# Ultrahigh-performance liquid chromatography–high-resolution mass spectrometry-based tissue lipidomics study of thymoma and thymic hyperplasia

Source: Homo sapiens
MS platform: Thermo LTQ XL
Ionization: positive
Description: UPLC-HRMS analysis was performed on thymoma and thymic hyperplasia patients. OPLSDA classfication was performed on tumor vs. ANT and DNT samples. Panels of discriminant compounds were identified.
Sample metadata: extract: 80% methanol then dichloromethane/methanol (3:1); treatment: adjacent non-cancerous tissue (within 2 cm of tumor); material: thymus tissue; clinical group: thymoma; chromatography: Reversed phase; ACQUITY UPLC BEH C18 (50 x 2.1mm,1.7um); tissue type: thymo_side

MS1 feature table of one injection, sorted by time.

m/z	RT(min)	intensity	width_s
198.106	0.10	7.3e3	5
384.338	0.14	7.9e3	10
338.329	0.21	4.0e3	14
237.113	0.25	4.8e3	8
157.134	0.25	3.7e3	16
168.016	0.30	3.0e3	18
861.233	0.34	2.9e3	19
273.494	0.36	3.0e3	9
384.385	0.36	2.9e3	14
429.396	0.37	9.1e3	8
305.303	0.37	6.3e3	13
145.017	0.37	3.1e3	24
368.425	0.39	9.5e3	11
429.373	0.39	4.2e3	18
384.374	0.39	4.2e3	10
358.368	0.41	4.0e4	15
384.359	0.41	1.8e4	16
388.393	0.41	5.8e3	12
429.390	0.41	5.6e3	20
407.332	0.43	1.9e4	14
452.384	0.43	1.7e4	27
485.466	0.43	8.4e3	13
356.315	0.43	8.2e3	14
767.685	0.43	7.0e3	6
675.675	0.43	7.0e3	8
384.323	0.43	5.3e3	14
384.372	0.43	4.6e3	14
444.397	0.43	3.0e3	15
384.337	0.44	1.6e4	20
429.417	0.44	1.4e4	17
412.378	0.44	1.3e4	12
384.362	0.44	9.9e3	15
434.323	0.44	4.3e3	7
875.572	0.44	3.9e3	15
429.368	0.44	3.3e3	11
158.118	0.44	2.9e3	15
384.356	0.46	1.7e4	18
102.129	0.46	1.1e4	7
429.421	0.46	9.7e3	14
738.445	0.46	7.4e3	5
